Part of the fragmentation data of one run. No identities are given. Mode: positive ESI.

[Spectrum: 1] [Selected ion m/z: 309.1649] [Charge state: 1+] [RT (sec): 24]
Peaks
85.028,"0.038"
127.073,"0.165"
136.062,"1.000"
139.073,"0.705"
151.073,"0.469"
171.099,"0.134"
183.099,"0.161"
212.972,"0.022"
230.983,"0.020"
265.107,"0.069"
268.104,"0.086"
291.196,"0.025"
$$$$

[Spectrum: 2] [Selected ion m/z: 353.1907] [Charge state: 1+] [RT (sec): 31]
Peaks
69.034,"0.040"
129.055,"0.024"
137.060,"0.022"
139.073,"0.947"
140.076,"0.021"
151.073,"1.000"
152.078,"0.034"
153.088,"0.091"
163.073,"0.086"
171.099,"0.180"
183.099,"0.484"
184.102,"0.022"
195.099,"0.048"
228.980,"0.050"
246.991,"0.021"
289.001,"0.095"
289.137,"0.038"
312.018,"0.026"
316.140,"0.024"
321.165,"0.026"
$$$$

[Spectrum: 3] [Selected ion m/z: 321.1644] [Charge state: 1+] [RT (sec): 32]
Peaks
139.073,"0.365"
151.073,"1.000"
152.076,"0.023"
153.088,"0.075"
183.099,"0.529"
257.045,"0.049"
257.082,"0.039"
275.056,"0.032"
303.160,"0.023"
321.169,"0.041"
$$$$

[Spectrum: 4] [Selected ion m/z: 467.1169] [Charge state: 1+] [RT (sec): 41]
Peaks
140.032,"0.040"
165.054,"0.029"
209.013,"0.064"
211.060,"0.023"
227.022,"0.064"
238.068,"0.026"
238.105,"0.021"
239.053,"1.000"
239.100,"0.058"
240.056,"0.063"
251.053,"0.533"
252.056,"0.036"
255.018,"0.023"
257.045,"0.071"
267.018,"0.070"
270.043,"0.023"
275.055,"0.044"
285.028,"0.106"
303.038,"0.044"
405.097,"0.024"
449.086,"0.075"
$$$$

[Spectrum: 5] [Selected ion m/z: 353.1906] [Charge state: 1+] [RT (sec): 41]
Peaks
95.086,"0.036"
127.073,"0.036"
137.060,"0.081"
139.073,"1.000"
140.077,"0.022"
151.073,"0.872"
153.088,"0.096"
163.073,"0.033"
165.055,"0.034"
165.089,"0.061"
171.099,"0.173"
183.099,"0.445"
195.099,"0.089"
228.980,"0.121"
246.990,"0.081"
285.028,"0.022"
289.000,"0.324"
289.138,"0.081"
290.005,"0.032"
307.010,"0.043"
312.016,"0.070"
321.164,"0.023"
330.048,"0.022"
$$$$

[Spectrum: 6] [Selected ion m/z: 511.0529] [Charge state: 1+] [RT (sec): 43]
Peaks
55.935,"0.027"
72.937,"0.044"
90.948,"0.035"
121.065,"0.148"
149.060,"0.047"
151.040,"0.027"
165.055,"0.871"
166.058,"0.044"
167.070,"0.087"
193.050,"0.096"
208.990,"0.029"
211.060,"0.569"
220.991,"0.034"
227.000,"0.046"
227.022,"0.042"
239.000,"0.039"
255.019,"0.032"
257.013,"0.027"
267.018,"0.043"
268.973,"0.029"
270.990,"0.142"
273.034,"0.034"
282.990,"1.000"
283.993,"0.137"
285.005,"0.164"
298.985,"0.028"
300.999,"0.171"
327.033,"0.029"
373.035,"0.028"
399.017,"0.040"
403.049,"0.097"
417.027,"0.039"
431.042,"0.649"
432.045,"0.082"
449.051,"0.048"
475.031,"0.092"
$$$$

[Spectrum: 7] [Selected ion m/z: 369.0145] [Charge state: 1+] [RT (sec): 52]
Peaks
55.935,"0.119"
72.937,"0.056"
90.948,"0.033"
120.057,"0.074"
121.065,"0.043"
137.060,"0.034"
140.068,"0.205"
148.052,"1.000"
149.055,"0.075"
165.055,"0.589"
166.059,"0.034"
167.070,"0.036"
170.974,"0.036"
183.982,"0.040"
209.013,"0.032"
209.997,"0.183"
210.969,"0.032"
211.060,"0.599"
212.064,"0.030"
225.992,"0.060"
227.023,"0.046"
237.992,"0.120"
255.018,"0.178"
265.987,"0.440"
266.990,"0.030"
267.019,"0.037"
267.966,"0.038"
269.983,"0.035"
270.990,"0.039"
273.029,"0.078"
282.990,"0.168"
283.998,"0.212"
285.029,"0.057"
297.977,"0.036"
298.984,"0.034"
309.977,"0.047"
$$$$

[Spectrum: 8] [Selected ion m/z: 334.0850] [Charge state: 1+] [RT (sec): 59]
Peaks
100.076,"0.020"
158.974,"0.111"
165.055,"0.024"
176.985,"0.053"
224.037,"0.024"
252.031,"0.064"
257.080,"0.047"
270.043,"0.790"
271.045,"0.058"
288.053,"0.879"
289.056,"0.064"
293.058,"1.000"
294.062,"0.093"
311.069,"0.266"
312.073,"0.026"
334.084,"0.057"
$$$$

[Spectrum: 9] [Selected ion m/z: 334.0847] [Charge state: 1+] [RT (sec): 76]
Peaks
158.974,"0.120"
176.985,"0.066"
224.037,"0.021"
252.031,"0.070"
252.980,"0.031"
257.081,"0.049"
268.993,"0.027"
270.042,"0.894"
270.990,"0.345"
271.044,"0.056"
288.053,"1.000"
289.003,"0.028"
289.056,"0.075"
293.058,"0.969"
294.008,"0.039"
294.061,"0.081"
311.069,"0.254"
312.072,"0.024"
334.085,"0.059"
$$$$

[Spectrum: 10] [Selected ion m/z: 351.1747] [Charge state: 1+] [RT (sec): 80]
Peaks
67.055,"0.023"
69.034,"0.021"
81.033,"0.043"
81.070,"0.040"
85.028,"0.026"
93.070,"0.027"
95.049,"0.022"
95.085,"0.025"
111.044,"0.035"
129.055,"0.026"
136.062,"0.108"
139.073,"0.259"
145.101,"0.025"
151.073,"1.000"
153.089,"0.075"
163.073,"0.073"
165.089,"0.027"
169.084,"0.100"
181.084,"0.171"
183.099,"0.287"
190.087,"0.025"
195.099,"0.179"
213.109,"0.138"
219.007,"0.121"
219.102,"0.023"
237.017,"0.076"
255.018,"0.033"
257.024,"0.086"
283.012,"0.028"
287.034,"0.506"
299.035,"0.301"
305.044,"0.026"
310.048,"0.112"
311.070,"0.027"
316.139,"0.086"
317.049,"0.024"
$$$$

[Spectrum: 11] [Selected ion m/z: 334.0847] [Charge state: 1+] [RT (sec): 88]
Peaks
158.974,"0.105"
176.985,"0.047"
221.012,"0.042"
224.036,"0.023"
239.023,"0.040"
252.031,"0.082"
257.081,"0.045"
265.002,"0.029"
270.042,"0.870"
270.990,"0.131"
271.044,"0.055"
283.013,"0.071"
287.034,"0.046"
288.053,"0.954"
289.055,"0.075"
293.058,"1.000"
294.062,"0.081"
299.034,"0.057"
311.069,"0.255"
312.073,"0.021"
334.085,"0.070"
$$$$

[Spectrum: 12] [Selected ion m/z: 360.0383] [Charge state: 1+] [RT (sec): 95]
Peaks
116.107,"0.095"
123.117,"0.033"
177.089,"0.056"
216.123,"0.077"
257.089,"0.074"
272.081,"0.040"
337.071,"0.033"
360.038,"1.000"
$$$$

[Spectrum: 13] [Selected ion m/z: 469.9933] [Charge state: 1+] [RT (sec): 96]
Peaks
218.975,"0.047"
236.985,"0.039"
270.991,"0.041"
345.992,"1.000"
346.996,"0.127"
364.003,"0.254"
365.005,"0.037"
407.993,"0.324"
408.998,"0.053"
426.002,"0.038"
469.993,"0.444"
$$$$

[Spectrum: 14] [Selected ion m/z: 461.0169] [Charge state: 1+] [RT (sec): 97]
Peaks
125.024,"0.066"
181.049,"0.077"
209.018,"0.065"
218.974,"0.044"
229.075,"0.056"
236.984,"0.060"
238.964,"0.039"
240.980,"0.021"
252.979,"0.052"
253.008,"0.103"
255.018,"0.068"
256.974,"0.037"
270.043,"0.021"
270.990,"1.000"
271.992,"0.072"
272.081,"0.042"
280.973,"0.044"
289.001,"0.088"
298.984,"0.073"
358.072,"0.046"
385.001,"0.047"
399.016,"0.022"
415.009,"0.065"
416.018,"0.088"
417.025,"0.065"
420.074,"0.113"
438.085,"0.040"
461.016,"0.181"
$$$$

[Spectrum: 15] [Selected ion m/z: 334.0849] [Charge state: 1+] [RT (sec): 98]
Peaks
130.066,"0.022"
149.024,"0.031"
158.974,"0.120"
176.985,"0.066"
203.002,"0.035"
221.012,"0.084"
224.037,"0.027"
239.023,"0.064"
252.031,"0.078"
257.025,"0.030"
257.081,"0.041"
265.002,"0.028"
270.042,"0.842"
270.990,"0.249"
271.044,"0.071"
283.013,"0.109"
287.035,"0.089"
288.053,"0.966"
289.003,"0.026"
289.056,"0.068"
293.058,"1.000"
294.008,"0.029"
294.061,"0.080"
299.035,"0.076"
301.022,"0.028"
311.069,"0.244"
312.072,"0.026"
334.084,"0.056"
$$$$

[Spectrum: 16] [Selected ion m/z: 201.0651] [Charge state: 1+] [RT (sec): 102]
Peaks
111.044,"0.044"
112.047,"0.064"
121.028,"0.049"
122.032,"0.117"
125.060,"0.023"
126.063,"0.047"
137.018,"0.103"
137.060,"0.038"
146.023,"0.062"
153.055,"0.027"
154.058,"0.115"
157.060,"0.022"
158.053,"0.040"
165.091,"0.036"
181.050,"0.053"
182.053,"1.000"
183.054,"0.219"
$$$$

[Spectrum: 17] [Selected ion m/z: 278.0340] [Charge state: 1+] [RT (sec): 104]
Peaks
67.055,"0.054"
81.071,"0.074"
93.071,"0.048"
95.087,"0.076"
105.070,"0.024"
107.086,"0.044"
109.101,"0.040"
119.086,"0.026"
120.081,"0.030"
121.101,"0.041"
123.117,"0.034"
135.117,"0.027"
140.034,"0.028"
147.117,"0.024"
149.023,"0.032"
161.132,"0.023"
163.148,"0.056"
175.075,"0.027"
177.091,"0.026"
203.070,"0.091"
205.086,"0.045"
217.086,"0.039"
217.195,"0.026"
219.066,"0.024"
229.038,"0.031"
231.065,"0.199"
232.069,"0.038"
233.081,"0.085"
237.007,"0.091"
255.018,"1.000"
256.020,"0.044"
259.060,"0.193"
260.064,"0.043"
261.076,"0.053"
273.028,"0.343"
278.033,"0.045"
$$$$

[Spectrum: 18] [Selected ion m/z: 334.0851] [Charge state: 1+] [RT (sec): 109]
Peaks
125.023,"0.047"
158.974,"0.081"
176.985,"0.036"
240.980,"0.023"
252.031,"0.050"
252.979,"0.045"
257.080,"0.030"
270.042,"0.540"
270.990,"1.000"
271.046,"0.042"
288.053,"0.587"
289.001,"0.083"
289.056,"0.045"
293.058,"0.594"
294.007,"0.097"
294.060,"0.064"
311.069,"0.151"
334.085,"0.037"
$$$$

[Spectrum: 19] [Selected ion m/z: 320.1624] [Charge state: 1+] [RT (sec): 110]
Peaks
80.026,"0.034"
81.070,"0.049"
120.058,"1.000"
121.061,"0.025"
123.117,"0.218"
144.044,"0.022"
146.073,"0.038"
163.112,"0.036"
172.039,"0.088"
173.042,"0.021"
181.049,"0.023"
181.123,"0.022"
235.019,"0.038"
239.070,"0.021"
255.018,"0.203"
256.024,"0.172"
257.081,"0.061"
273.028,"0.077"
273.083,"0.042"
274.036,"0.117"
279.043,"0.100"
285.149,"0.023"
297.019,"0.022"
297.053,"0.027"
303.158,"0.029"
320.162,"0.264"
$$$$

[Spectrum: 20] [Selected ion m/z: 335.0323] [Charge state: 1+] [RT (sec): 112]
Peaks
125.023,"0.043"
158.974,"0.044"
176.984,"0.022"
252.030,"0.025"
252.979,"0.044"
257.081,"0.029"
270.042,"0.201"
270.990,"1.000"
271.046,"0.040"
271.993,"0.070"
288.053,"0.240"
289.001,"0.094"
289.055,"0.048"
293.058,"0.253"
294.007,"0.099"
294.061,"0.060"
311.069,"0.064"
$$$$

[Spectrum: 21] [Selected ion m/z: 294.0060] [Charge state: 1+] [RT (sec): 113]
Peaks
125.023,"0.079"
127.073,"0.024"
197.060,"0.021"
198.068,"0.025"
201.091,"0.054"
203.107,"0.021"
211.076,"0.032"
213.091,"0.036"
229.086,"0.150"
230.089,"0.031"
231.102,"0.032"
239.070,"0.055"
240.980,"0.031"
252.979,"0.041"
257.081,"0.569"
258.084,"0.143"
270.990,"1.000"
271.993,"0.062"
275.092,"0.157"
276.095,"0.036"
289.001,"0.092"
294.006,"0.044"
$$$$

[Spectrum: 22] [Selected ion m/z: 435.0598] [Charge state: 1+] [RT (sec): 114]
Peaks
237.007,"0.102"
255.018,"1.000"
256.021,"0.057"
273.028,"0.384"
274.032,"0.025"
278.034,"0.033"
435.060,"0.176"
$$$$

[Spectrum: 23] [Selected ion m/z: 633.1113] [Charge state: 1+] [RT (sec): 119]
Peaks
71.090,"0.032"
237.008,"0.106"
255.018,"1.000"
256.021,"0.039"
273.029,"0.395"
338.656,"0.024"
435.060,"0.441"
436.062,"0.026"
$$$$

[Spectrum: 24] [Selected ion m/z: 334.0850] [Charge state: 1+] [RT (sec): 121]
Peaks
125.023,"0.046"
158.974,"0.068"
176.985,"0.033"
252.031,"0.037"
252.979,"0.044"
257.081,"0.026"
268.994,"0.028"
270.042,"0.442"
270.990,"1.000"
271.043,"0.031"
288.053,"0.481"
289.001,"0.094"
289.054,"0.038"
293.058,"0.491"
294.006,"0.106"
294.060,"0.048"
311.069,"0.127"
334.086,"0.027"
$$$$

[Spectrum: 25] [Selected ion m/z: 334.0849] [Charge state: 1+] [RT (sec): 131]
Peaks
153.088,"0.027"
158.974,"0.103"
176.985,"0.056"
223.005,"0.046"
252.031,"0.078"
257.081,"0.032"
270.042,"0.808"
270.990,"0.198"
271.045,"0.058"
288.053,"0.845"
289.056,"0.074"
293.058,"1.000"
294.008,"0.024"
294.062,"0.080"
311.069,"0.253"
312.072,"0.023"
334.085,"0.069"
$$$$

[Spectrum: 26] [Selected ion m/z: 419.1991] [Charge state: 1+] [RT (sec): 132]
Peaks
161.055,"0.079"
193.081,"0.040"
205.081,"0.660"
206.084,"0.023"
221.042,"0.077"
237.107,"0.156"
249.107,"1.000"
250.111,"0.049"
327.132,"0.022"
419.201,"0.145"
$$$$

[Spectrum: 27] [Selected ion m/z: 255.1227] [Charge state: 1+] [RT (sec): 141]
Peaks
57.070,"0.098"
69.070,"0.087"
81.070,"0.103"
83.086,"0.068"
95.086,"0.065"
97.065,"0.060"
97.101,"0.056"
99.044,"0.386"
105.070,"0.065"
107.085,"0.057"
119.086,"0.052"
121.101,"0.055"
131.086,"0.140"
133.065,"0.184"
135.044,"0.113"
135.117,"0.070"
145.101,"0.235"
149.096,"0.160"
151.039,"0.053"
159.081,"0.228"
163.112,"0.139"
164.106,"0.065"
168.102,"0.097"
173.096,"1.000"
177.091,"0.376"
191.107,"0.977"
192.109,"0.054"
194.053,"0.062"
201.091,"0.350"
209.115,"0.091"
210.112,"0.133"
211.055,"0.063"
218.053,"0.064"
219.102,"0.520"
237.110,"0.346"
255.120,"0.676"
$$$$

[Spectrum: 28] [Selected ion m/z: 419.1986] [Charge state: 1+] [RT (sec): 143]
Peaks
161.055,"0.072"
193.081,"0.029"
205.081,"0.527"
206.084,"0.026"
237.107,"0.141"
249.107,"1.000"
250.110,"0.058"
327.132,"0.034"
419.201,"0.113"
$$$$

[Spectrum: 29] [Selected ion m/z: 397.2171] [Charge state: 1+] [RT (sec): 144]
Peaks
81.070,"0.022"
95.086,"0.022"
109.101,"0.023"
119.086,"0.020"
123.117,"0.023"
135.117,"0.024"
139.073,"0.332"
141.088,"0.179"
147.117,"0.033"
151.073,"0.960"
153.088,"0.742"
161.132,"0.037"
163.073,"0.065"
165.089,"0.922"
171.099,"0.069"
173.131,"0.020"
181.083,"0.271"
183.099,"0.863"
193.083,"0.063"
195.099,"1.000"
196.102,"0.031"
211.057,"0.020"
215.125,"0.074"
224.078,"0.029"
227.125,"0.338"
228.127,"0.022"
301.138,"0.027"
333.125,"0.025"
333.164,"0.427"
334.168,"0.027"
353.163,"0.023"
357.132,"0.192"
365.190,"0.025"
$$$$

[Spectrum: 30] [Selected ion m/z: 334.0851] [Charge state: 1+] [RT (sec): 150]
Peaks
95.049,"0.021"
121.065,"0.042"
135.044,"0.044"
151.073,"0.039"
153.018,"0.023"
153.089,"0.051"
158.974,"0.112"
165.088,"0.048"
176.984,"0.043"
181.084,"0.023"
195.065,"0.035"
224.037,"0.021"
252.032,"0.074"
257.081,"0.055"
269.118,"0.026"
270.042,"0.755"
271.049,"0.048"
288.053,"0.823"
289.057,"0.069"
293.058,"1.000"
294.064,"0.084"
311.069,"0.263"
317.098,"0.021"
317.139,"0.060"
334.085,"0.088"
$$$$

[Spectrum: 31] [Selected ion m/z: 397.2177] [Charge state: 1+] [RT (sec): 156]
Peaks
81.070,"0.040"
136.062,"0.054"
139.073,"0.149"
141.088,"0.059"
147.117,"0.029"
151.073,"0.277"
153.018,"0.050"
153.088,"0.229"
155.034,"0.031"
165.089,"0.361"
181.083,"0.068"
183.099,"0.244"
195.065,"0.048"
195.099,"0.672"
196.103,"0.048"
197.045,"0.040"
217.047,"0.048"
227.125,"0.240"
317.138,"0.141"
333.165,"0.117"
335.149,"0.299"
351.144,"0.054"
352.147,"0.026"
353.159,"0.581"
356.119,"0.034"
357.131,"1.000"
365.040,"0.028"
$$$$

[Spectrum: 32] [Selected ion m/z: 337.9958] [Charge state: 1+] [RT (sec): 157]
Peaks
81.070,"0.051"
95.049,"0.041"
95.086,"0.031"
99.044,"0.032"
125.060,"0.035"
135.044,"0.034"
138.019,"0.182"
139.073,"0.051"
141.055,"0.038"
151.039,"0.043"
151.073,"0.088"
165.089,"0.044"
179.034,"1.000"
179.069,"0.031"
180.038,"0.061"
193.097,"0.099"
197.044,"0.093"
224.985,"0.118"
226.951,"0.067"
228.980,"0.032"
240.966,"0.153"
242.995,"0.079"
252.980,"0.219"
256.975,"0.045"
268.975,"0.092"
270.990,"0.284"
274.106,"0.039"
278.959,"0.071"
284.130,"0.031"
286.985,"0.073"
296.969,"0.380"
301.144,"0.033"
302.139,"0.154"
314.980,"0.420"
320.150,"0.095"
337.997,"0.072"
$$$$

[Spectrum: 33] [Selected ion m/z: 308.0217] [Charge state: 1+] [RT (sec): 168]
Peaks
130.065,"0.097"
139.039,"0.039"
172.076,"0.023"
176.071,"0.129"
254.995,"0.037"
266.994,"0.047"
285.006,"1.000"
286.009,"0.077"
286.087,"0.082"
303.016,"0.064"
308.020,"0.085"
$$$$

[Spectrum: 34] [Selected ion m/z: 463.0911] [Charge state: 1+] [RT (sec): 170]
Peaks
249.107,"0.045"
251.022,"0.116"
269.033,"1.000"
270.037,"0.075"
285.005,"0.022"
287.044,"0.363"
288.048,"0.029"
292.049,"0.078"
463.091,"0.357"
$$$$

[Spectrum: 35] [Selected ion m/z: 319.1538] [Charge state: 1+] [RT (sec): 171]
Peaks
67.054,"0.047"
79.054,"0.109"
95.049,"0.299"
105.070,"0.052"
107.086,"0.150"
125.023,"0.040"
127.039,"0.051"
133.101,"0.116"
137.060,"0.030"
138.019,"0.046"
147.117,"0.028"
153.018,"0.288"
155.034,"0.242"
156.102,"0.035"
161.096,"0.066"
171.029,"0.064"
179.072,"0.033"
179.107,"0.177"
180.066,"0.026"
181.050,"0.052"
195.065,"0.028"
205.086,"0.075"
206.081,"0.081"
206.118,"0.104"
207.066,"0.250"
207.102,"0.072"
223.096,"0.108"
234.090,"0.036"
246.089,"0.034"
255.138,"0.032"
257.154,"0.033"
272.081,"0.066"
283.133,"0.048"
301.143,"0.340"
302.145,"0.047"
319.151,"1.000"
$$$$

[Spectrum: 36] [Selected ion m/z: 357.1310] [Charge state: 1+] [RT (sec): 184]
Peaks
72.081,"0.006"
74.096,"0.006"
81.070,"0.012"
84.081,"0.009"
86.096,"0.017"
102.091,"0.013"
110.060,"0.005"
116.107,"0.010"
120.058,"0.009"
123.117,"0.020"
124.076,"0.005"
143.095,"0.006"
145.101,"0.005"
147.117,"0.006"
201.087,"0.007"
202.107,"0.018"
213.128,"0.006"
216.123,"0.007"
250.155,"0.007"
294.147,"0.007"
357.130,"1.000"
$$$$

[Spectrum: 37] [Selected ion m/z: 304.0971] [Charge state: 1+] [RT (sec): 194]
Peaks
113.060,"0.070"
197.049,"0.022"
222.043,"0.035"
240.054,"0.160"
258.065,"1.000"
259.068,"0.055"
260.090,"0.048"
263.070,"0.023"
276.076,"0.243"
281.081,"0.086"
$$$$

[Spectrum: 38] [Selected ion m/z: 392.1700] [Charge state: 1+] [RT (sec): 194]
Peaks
57.070,"0.038"
60.045,"0.119"
70.029,"0.055"
71.086,"0.043"
88.039,"0.414"
105.070,"0.061"
107.086,"0.043"
116.034,"0.641"
133.101,"0.102"
145.101,"0.034"
147.117,"0.092"
149.023,"0.330"
150.027,"0.036"
158.045,"0.101"
167.034,"0.041"
171.117,"0.038"
186.040,"0.267"
189.128,"0.165"
199.112,"0.072"
202.035,"0.124"
217.122,"0.200"
226.035,"0.053"
228.050,"0.050"
229.086,"0.037"
233.117,"0.358"
234.121,"0.035"
245.081,"0.115"
267.074,"0.034"
332.113,"0.314"
333.116,"0.034"
335.149,"0.090"
348.090,"0.039"
349.097,"0.054"
374.160,"0.538"
375.164,"0.076"
392.175,"1.000"
$$$$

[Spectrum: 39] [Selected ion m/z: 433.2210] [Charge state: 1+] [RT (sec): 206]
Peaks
84.044,"0.041"
96.081,"0.031"
98.097,"0.031"
130.050,"0.024"
133.101,"0.021"
157.061,"0.027"
167.154,"0.109"
171.077,"0.024"
182.045,"0.054"
195.149,"0.862"
196.153,"0.069"
199.071,"0.052"
216.123,"0.023"
217.125,"0.029"
223.144,"1.000"
224.148,"0.085"
241.155,"0.035"
251.139,"0.197"
305.138,"0.045"
374.196,"0.033"
387.191,"0.038"
415.185,"0.037"
$$$$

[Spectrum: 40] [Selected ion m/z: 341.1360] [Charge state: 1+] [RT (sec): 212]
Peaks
86.096,"0.005"
147.117,"0.008"
151.073,"0.061"
191.070,"0.013"
213.055,"0.013"
215.071,"0.006"
217.086,"0.015"
219.065,"0.104"
220.069,"0.026"
233.081,"0.006"
243.065,"0.033"
244.069,"0.010"
245.044,"0.020"
246.048,"0.006"
259.059,"0.007"
261.076,"0.182"
262.079,"0.056"
263.055,"0.061"
264.058,"0.016"
269.045,"0.033"
270.048,"0.012"
287.055,"0.010"
291.053,"0.007"
295.164,"0.008"
297.146,"0.006"
305.066,"0.098"
306.069,"0.036"
313.176,"0.008"
323.076,"0.014"
323.158,"0.006"
324.082,"0.005"
341.136,"1.000"
$$$$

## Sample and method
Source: Alternaria
Instrument: Q Exactive
Sample: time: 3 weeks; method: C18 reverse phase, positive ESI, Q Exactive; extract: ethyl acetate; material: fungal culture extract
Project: Chemical and Genetic Fungal Diversity
